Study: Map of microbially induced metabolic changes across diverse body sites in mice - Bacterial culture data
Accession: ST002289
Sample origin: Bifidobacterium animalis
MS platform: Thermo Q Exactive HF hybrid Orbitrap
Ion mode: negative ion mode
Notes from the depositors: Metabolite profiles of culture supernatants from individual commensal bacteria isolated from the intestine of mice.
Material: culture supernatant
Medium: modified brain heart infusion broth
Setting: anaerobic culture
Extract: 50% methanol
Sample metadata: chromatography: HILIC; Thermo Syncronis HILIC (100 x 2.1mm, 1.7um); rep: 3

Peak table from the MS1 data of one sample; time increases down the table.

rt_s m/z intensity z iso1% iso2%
309 404.144 1.5e4 - - -
309 375.027 1.5e4 - - -
309 560.208 1.4e4 - - -
309 377.027 1.3e4 - - -
309 333.061 1.3e4 - - -
309 186.040 1.3e4 - - -
309 382.100 1.3e4 - - -
309 455.165 1.2e4 - - -
309 421.032 1.2e4 - - -
309 276.100 1.2e4 - - -
310 390.165 4.6e4 1 17 -
310 260.022 4.5e4 - - -
310 445.153 4.2e4 1 21 -
310 562.247 4.1e4 1 26 -
310 441.233 2.2e4 - - -
310 153.000 1.2e4 - - -
310 217.034 2.0e4 - - -
310 530.236 1.8e4 - - -
311 535.184 3.4e4 - - -
311 176.056 2.0e4 - - -
311 450.099 1.3e4 - - -
312 295.051 7.9e4 - - -
312 322.070 7.9e4 - - -
312 257.113 6.8e4 1 10 -
312 200.055 3.6e4 - - -
312 358.999 3.2e4 - - -
312 419.915 3.0e4 - - -
312 284.124 3.0e4 - - -
312 386.986 3.0e4 - - -
312 421.912 2.9e4 - - -
312 260.074 2.9e4 - - -
312 544.180 2.9e4 - - -
312 360.999 2.8e4 - - -
312 290.102 2.4e4 - - -
312 388.117 2.3e4 - - -
312 371.088 2.3e4 - - -
312 366.072 2.2e4 - - -
312 404.181 2.2e4 - - -
312 343.035 2.1e4 - - -
312 405.004 2.1e4 - - -
312 318.057 2.0e4 - - -
312 439.137 1.8e4 - - -
312 215.085 1.7e4 - - -
312 290.033 1.7e4 - - -
312 243.134 1.6e4 - - -
312 541.138 1.5e4 - - -
313 260.071 2.8e4 - - -
313 317.033 2.6e4 - - -
313 185.949 2.5e4 1 18 -
313 297.048 2.4e4 - - -
313 395.049 1.8e4 - - -
313 483.244 1.6e4 - - -
313 353.997 1.5e4 - - -
313 362.995 1.2e4 - - -
313 410.098 1.1e4 - - -
313 134.865 9.9e4 - - -
314 136.862 6.5e4 - - -
314 157.061 5.3e4 - - -
314 330.111 3.6e4 - - -
314 182.056 1.4e4 - - -
316 455.249 1.5e4 - - -
316 185.027 1.3e4 - - -
316 342.165 8.5e4 1 12 -
316 89.008 1.8e4 - - -
316 334.116 1.5e4 - - -
317 222.043 9.8e4 1 6 -
317 90.933 8.0e4 - - -
317 310.064 3.2e4 - - -
317 102.933 2.2e4 - - -
318 231.097 1.1e5 1 10 -
318 85.029 7.5e4 - - -
318 111.008 3.9e4 - - -
318 92.929 3.0e4 - - -
319 266.087 3.1e4 - - -
319 383.192 1.5e4 - - -
319 278.069 1.3e4 - - -
319 227.049 1.2e4 - - -
319 183.029 1.2e4 - - -
319 160.841 7.5e4 - - -
319 162.838 6.2e4 - - -
319 256.058 2.5e4 - - -
319 185.949 2.4e4 - - -
319 164.835 1.9e4 - - -
319 263.102 1.8e4 - - -
319 283.077 1.7e4 - - -
320 346.139 1.0e5 1 14 -
320 249.807 9.5e4 - - -
320 441.233 8.7e4 1 20 -
320 148.918 7.6e4 - - -
320 390.165 3.9e4 1 22 -
320 183.847 3.2e4 - - -
320 226.035 3.0e4 - - -
320 305.098 2.6e4 - - -
320 374.129 2.0e4 - - -
320 356.145 1.7e4 1 23 -
320 185.844 1.6e4 - - -
320 220.082 1.4e4 - - -
321 194.923 6.8e4 - - -
321 404.181 4.5e4 1 19 -
321 254.066 3.7e4 - - -
